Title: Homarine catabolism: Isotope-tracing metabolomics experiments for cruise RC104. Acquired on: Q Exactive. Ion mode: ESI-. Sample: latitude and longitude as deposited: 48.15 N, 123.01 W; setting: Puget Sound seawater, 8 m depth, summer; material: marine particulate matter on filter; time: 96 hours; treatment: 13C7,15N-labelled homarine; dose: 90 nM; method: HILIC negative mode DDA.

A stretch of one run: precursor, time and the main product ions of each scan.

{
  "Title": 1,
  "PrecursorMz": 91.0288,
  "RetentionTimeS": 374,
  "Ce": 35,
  "x": [50.0024, 58.0047, 59.0126, 59.9660, 64.0181, 71.0126, 72.9918, 74.9894, 75.9609, 89.0232, 91.0288],
  "RelativeIntensity": [24, 3, 35, 5, 5, 4, 4, 26, 6, 3, 100]
}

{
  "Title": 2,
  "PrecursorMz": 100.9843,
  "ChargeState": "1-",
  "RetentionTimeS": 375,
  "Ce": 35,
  "x": [56.9946, 60.9919, 63.9690, 74.9926],
  "RelativeIntensity": [100, 66, 42, 66]
}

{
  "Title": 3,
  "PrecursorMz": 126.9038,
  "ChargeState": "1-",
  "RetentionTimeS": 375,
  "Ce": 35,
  "x": [126.9038],
  "RelativeIntensity": [100]
}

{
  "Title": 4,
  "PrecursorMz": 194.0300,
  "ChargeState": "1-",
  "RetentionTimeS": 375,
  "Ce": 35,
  "x": [74.9925, 115.0238, 127.0238, 140.0555, 168.0506, 176.9285, 186.8057, 194.0303],
  "RelativeIntensity": [100, 23, 10, 21, 31, 9, 6, 67]
}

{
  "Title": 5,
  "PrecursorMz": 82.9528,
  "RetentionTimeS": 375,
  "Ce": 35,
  "x": [66.9580, 82.9529],
  "RelativeIntensity": [6, 100]
}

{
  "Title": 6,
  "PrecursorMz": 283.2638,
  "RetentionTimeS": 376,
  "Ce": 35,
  "x": [283.2640],
  "RelativeIntensity": [100]
}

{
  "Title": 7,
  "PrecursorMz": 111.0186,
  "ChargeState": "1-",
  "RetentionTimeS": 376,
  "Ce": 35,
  "x": [58.0285, 68.0130, 70.0265, 70.0719, 72.9014, 76.0183, 111.0187],
  "RelativeIntensity": [1, 1, 1, 1, 1, 1, 100]
}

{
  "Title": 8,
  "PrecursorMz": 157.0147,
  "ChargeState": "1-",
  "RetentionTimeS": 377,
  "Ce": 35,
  "x": [65.0132, 74.9925, 78.9721, 79.9562, 79.9799, 89.0131, 90.9701, 92.0493, 93.0526, 113.0594, 115.0288, 130.0400, 157.0152],
  "RelativeIntensity": [6, 3, 4, 6, 6, 2, 11, 16, 64, 2, 4, 20, 100]
}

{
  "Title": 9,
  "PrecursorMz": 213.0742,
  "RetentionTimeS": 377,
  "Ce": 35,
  "x": [63.9612, 64.9690, 65.9684, 66.9648, 92.0493, 93.0527, 136.0427, 137.0463, 141.0005, 142.0041, 146.0966, 147.0998, 148.1121, 149.1155, 156.0115, 157.0153, 213.0779],
  "RelativeIntensity": [10, 21, 1, 1, 3, 3, 3, 2, 4, 5, 1, 7, 1, 12, 2, 2, 100]
}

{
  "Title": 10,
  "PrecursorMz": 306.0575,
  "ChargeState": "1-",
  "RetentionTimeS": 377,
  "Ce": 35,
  "x": [61.9871],
  "RelativeIntensity": [100]
}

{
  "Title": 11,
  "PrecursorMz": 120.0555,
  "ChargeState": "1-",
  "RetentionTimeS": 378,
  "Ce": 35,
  "x": [61.9871, 79.0290, 103.9188, 115.0882, 120.0555],
  "RelativeIntensity": [6, 3, 3, 2, 100]
}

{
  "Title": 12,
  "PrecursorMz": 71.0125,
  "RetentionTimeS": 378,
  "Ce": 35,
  "x": [56.7194, 60.1110, 61.1471, 71.0126],
  "RelativeIntensity": [1, 1, 1, 100]
}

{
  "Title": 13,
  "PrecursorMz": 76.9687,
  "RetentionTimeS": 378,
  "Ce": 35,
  "x": [59.9661, 59.9841, 76.9688],
  "RelativeIntensity": [4, 4, 100]
}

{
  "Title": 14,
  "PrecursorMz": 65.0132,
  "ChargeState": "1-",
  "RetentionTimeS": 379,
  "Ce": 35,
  "x": [63.9611, 64.0054, 64.9690, 65.0133, 65.0384],
  "RelativeIntensity": [1, 3, 2, 100, 1]
}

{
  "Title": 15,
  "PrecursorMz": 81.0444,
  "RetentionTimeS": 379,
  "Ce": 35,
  "x": [64.0180, 65.0132, 81.0445],
  "RelativeIntensity": [4, 19, 100]
}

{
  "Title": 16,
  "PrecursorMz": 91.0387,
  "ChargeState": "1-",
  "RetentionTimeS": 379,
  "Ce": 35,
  "x": [50.0024, 58.9740, 59.0126, 59.9661, 64.0180, 65.0133, 71.0126, 72.9919, 74.9895, 75.9610, 85.9306],
  "RelativeIntensity": [100, 5, 79, 10, 25, 17, 6, 6, 75, 20, 4]
}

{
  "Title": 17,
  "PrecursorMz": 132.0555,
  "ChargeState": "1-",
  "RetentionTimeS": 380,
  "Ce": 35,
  "x": [50.0022, 54.0243, 65.0132, 66.9677, 67.0289, 73.0735, 77.0133, 81.0445, 91.0289, 92.9999, 105.0445, 132.0556],
  "RelativeIntensity": [7, 5, 16, 6, 72, 6, 8, 15, 100, 9, 28, 92]
}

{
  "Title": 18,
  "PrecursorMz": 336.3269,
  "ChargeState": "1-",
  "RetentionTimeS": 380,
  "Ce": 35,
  "x": [58.0286, 60.9888, 67.0704, 72.0871, 82.9185, 96.0094, 135.9683, 170.0546, 218.9137, 235.0176, 277.1743, 302.0296, 336.3274],
  "RelativeIntensity": [5, 2, 2, 2, 3, 2, 2, 2, 9, 2, 2, 2, 100]
}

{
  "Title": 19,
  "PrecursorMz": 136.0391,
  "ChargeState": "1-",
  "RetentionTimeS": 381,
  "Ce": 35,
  "x": [65.9973, 78.8961, 92.0492, 96.0316, 118.0401, 136.0392],
  "RelativeIntensity": [37, 31, 95, 35, 33, 100]
}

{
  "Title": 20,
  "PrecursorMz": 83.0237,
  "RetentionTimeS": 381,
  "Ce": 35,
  "x": [66.9580, 83.0238],
  "RelativeIntensity": [25, 100]
}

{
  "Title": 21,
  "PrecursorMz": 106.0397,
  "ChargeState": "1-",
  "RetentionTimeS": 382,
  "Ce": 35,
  "x": [59.9953, 64.0180, 65.0133, 79.0290, 106.0398],
  "RelativeIntensity": [4, 11, 14, 1, 100]
}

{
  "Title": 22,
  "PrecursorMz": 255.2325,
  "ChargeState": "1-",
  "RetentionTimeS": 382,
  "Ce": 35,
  "x": [255.2327],
  "RelativeIntensity": [100]
}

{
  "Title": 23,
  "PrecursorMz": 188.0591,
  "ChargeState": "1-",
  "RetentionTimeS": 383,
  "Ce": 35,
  "x": [56.9946, 73.0282, 79.9561, 82.9529, 96.9589, 102.0548, 114.0550, 119.9736, 127.0663, 133.9148, 146.0714, 161.0456, 188.0582],
  "RelativeIntensity": [10, 10, 67, 5, 46, 100, 9, 5, 6, 5, 11, 5, 9]
}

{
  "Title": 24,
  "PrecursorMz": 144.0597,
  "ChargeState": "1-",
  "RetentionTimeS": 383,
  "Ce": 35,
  "x": [54.8923, 60.0564, 60.0744, 65.0132, 79.0487, 99.0663, 99.9244, 100.9247, 107.9794, 138.9094],
  "RelativeIntensity": [10, 9, 8, 11, 11, 10, 100, 11, 11, 10]
}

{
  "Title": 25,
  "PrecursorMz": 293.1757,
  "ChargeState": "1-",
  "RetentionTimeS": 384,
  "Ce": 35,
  "x": [61.9871, 71.0126, 192.1150, 220.1464, 221.1542, 236.1051, 293.1773],
  "RelativeIntensity": [3, 8, 6, 41, 100, 79, 27]
}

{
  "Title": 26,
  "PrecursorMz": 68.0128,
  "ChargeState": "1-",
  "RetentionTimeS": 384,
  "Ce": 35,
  "x": [50.0024, 53.9178, 60.5774, 61.2813, 65.9973, 68.0129],
  "RelativeIntensity": [43, 2, 2, 1, 3, 100]
}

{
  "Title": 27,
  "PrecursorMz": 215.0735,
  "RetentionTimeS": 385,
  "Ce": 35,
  "x": [64.9689, 65.9570, 66.9648, 92.0494, 93.0333, 93.0527, 94.0363, 96.9588, 138.0386, 139.0418, 142.9962, 143.9997, 144.0081, 147.0998, 149.1154, 158.0073, 159.0105, 171.0187, 171.1018, 172.0032, 176.0322, 215.0735],
  "RelativeIntensity": [1, 11, 20, 2, 1, 4, 1, 1, 3, 1, 4, 5, 5, 8, 12, 1, 2, 1, 1, 1, 1, 100]
}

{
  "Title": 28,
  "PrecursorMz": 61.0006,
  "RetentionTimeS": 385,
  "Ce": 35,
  "x": [60.9918],
  "RelativeIntensity": [100]
}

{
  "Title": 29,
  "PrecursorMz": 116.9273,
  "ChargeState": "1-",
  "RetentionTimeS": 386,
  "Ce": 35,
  "x": [71.0489, 73.0282, 90.0084, 99.9245, 116.9273],
  "RelativeIntensity": [1, 1, 1, 20, 100]
}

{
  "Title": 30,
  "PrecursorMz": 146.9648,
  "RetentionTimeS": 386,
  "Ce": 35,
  "x": [61.9871, 119.0240],
  "RelativeIntensity": [100, 4]
}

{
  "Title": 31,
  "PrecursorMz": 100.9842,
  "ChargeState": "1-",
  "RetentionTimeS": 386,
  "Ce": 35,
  "x": [56.9945, 57.9807, 58.0285, 59.0712, 60.9918, 73.0282, 74.9926],
  "RelativeIntensity": [100, 29, 40, 27, 54, 42, 64]
}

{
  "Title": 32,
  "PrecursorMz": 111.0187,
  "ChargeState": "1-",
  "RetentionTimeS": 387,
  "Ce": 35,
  "x": [58.0286, 111.0188],
  "RelativeIntensity": [1, 100]
}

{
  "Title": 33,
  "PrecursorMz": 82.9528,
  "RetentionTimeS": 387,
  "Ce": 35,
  "x": [66.9580, 82.9529],
  "RelativeIntensity": [6, 100]
}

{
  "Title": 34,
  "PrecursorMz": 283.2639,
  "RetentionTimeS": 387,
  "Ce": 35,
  "x": [222.0956, 283.2640],
  "RelativeIntensity": [1, 100]
}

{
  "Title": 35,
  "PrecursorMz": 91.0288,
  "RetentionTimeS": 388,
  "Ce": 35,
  "x": [50.0024, 58.0167, 59.0126, 59.9661, 64.0180, 65.0132, 71.8837, 74.9895, 75.9609, 91.0289],
  "RelativeIntensity": [22, 1, 13, 3, 5, 2, 1, 18, 4, 100]
}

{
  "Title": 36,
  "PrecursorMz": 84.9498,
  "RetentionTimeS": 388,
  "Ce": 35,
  "x": [68.9550, 84.9499],
  "RelativeIntensity": [5, 100]
}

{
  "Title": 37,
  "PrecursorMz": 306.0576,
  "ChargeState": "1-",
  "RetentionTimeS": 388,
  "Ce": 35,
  "x": [61.9871, 94.9795],
  "RelativeIntensity": [100, 7]
}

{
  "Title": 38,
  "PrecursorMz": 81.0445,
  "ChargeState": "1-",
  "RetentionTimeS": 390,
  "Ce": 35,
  "x": [64.0180, 65.0133, 81.0446],
  "RelativeIntensity": [5, 19, 100]
}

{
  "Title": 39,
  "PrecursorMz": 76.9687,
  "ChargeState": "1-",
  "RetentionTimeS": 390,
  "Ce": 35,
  "x": [59.9660, 59.9841, 76.9688],
  "RelativeIntensity": [4, 2, 100]
}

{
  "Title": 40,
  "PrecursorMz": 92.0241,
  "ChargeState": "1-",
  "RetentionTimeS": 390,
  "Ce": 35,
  "x": [50.0023, 60.9190, 65.0133, 65.0630, 92.0240],
  "RelativeIntensity": [4, 4, 100, 3, 70]
}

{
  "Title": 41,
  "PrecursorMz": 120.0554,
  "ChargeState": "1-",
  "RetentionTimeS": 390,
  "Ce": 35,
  "x": [61.9870, 65.0132, 65.9972, 67.8801, 78.0414, 79.0288, 95.0190, 105.0320, 120.0555],
  "RelativeIntensity": [5, 4, 2, 2, 2, 4, 2, 2, 100]
}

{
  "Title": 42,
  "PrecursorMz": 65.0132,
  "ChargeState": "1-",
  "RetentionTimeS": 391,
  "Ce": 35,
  "x": [52.0814, 65.0133],
  "RelativeIntensity": [1, 100]
}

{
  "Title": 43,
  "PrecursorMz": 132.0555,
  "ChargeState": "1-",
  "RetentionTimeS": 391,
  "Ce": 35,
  "x": [50.0025, 64.0180, 65.0133, 67.0289, 77.0132, 81.0446, 91.0289, 93.0092, 105.0444, 127.1461, 129.9791, 132.0555],
  "RelativeIntensity": [6, 12, 12, 68, 9, 26, 100, 6, 41, 7, 7, 84]
}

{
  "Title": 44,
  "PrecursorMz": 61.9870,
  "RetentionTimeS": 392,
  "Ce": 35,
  "x": [61.9871, 61.9951],
  "RelativeIntensity": [100, 16]
}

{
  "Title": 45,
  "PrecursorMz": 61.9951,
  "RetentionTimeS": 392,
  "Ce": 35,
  "x": [61.9871, 61.9951],
  "RelativeIntensity": [100, 16]
}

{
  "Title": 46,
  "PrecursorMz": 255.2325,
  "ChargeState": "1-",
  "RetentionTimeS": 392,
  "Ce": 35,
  "x": [255.2328],
  "RelativeIntensity": [100]
}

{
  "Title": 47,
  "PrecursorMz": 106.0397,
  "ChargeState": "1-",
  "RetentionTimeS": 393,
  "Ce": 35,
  "x": [59.9953, 64.0180, 65.0132, 79.0289, 106.0398],
  "RelativeIntensity": [5, 10, 14, 1, 100]
}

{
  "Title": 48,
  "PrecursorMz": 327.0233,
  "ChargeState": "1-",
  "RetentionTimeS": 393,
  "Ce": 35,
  "x": [54.0452, 61.9871, 65.0589, 69.0790, 81.9066, 82.9529, 98.9652, 105.0841, 202.9364, 210.8911, 251.0735, 318.3173],
  "RelativeIntensity": [8, 12, 8, 8, 7, 100, 8, 9, 8, 9, 11, 9]
}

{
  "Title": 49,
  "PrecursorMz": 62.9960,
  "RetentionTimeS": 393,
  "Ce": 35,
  "x": [60.9919, 62.9961],
  "RelativeIntensity": [1, 100]
}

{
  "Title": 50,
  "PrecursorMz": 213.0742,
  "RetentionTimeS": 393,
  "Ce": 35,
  "x": [63.9612, 64.9690, 65.9684, 66.9647, 92.0493, 93.0526, 136.0427, 137.0462, 141.0005, 142.0041, 146.0963, 147.0997, 148.1122, 149.1154, 156.0115, 157.0151, 213.0779],
  "RelativeIntensity": [9, 21, 2, 1, 3, 3, 2, 2, 4, 4, 1, 7, 1, 12, 1, 2, 100]
}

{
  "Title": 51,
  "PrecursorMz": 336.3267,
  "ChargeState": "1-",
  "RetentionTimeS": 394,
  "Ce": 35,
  "x": [58.0285, 78.9957, 79.0515, 126.8443, 271.7075, 281.8465, 302.0217, 332.4097, 336.3271],
  "RelativeIntensity": [6, 3, 3, 2, 2, 3, 3, 3, 100]
}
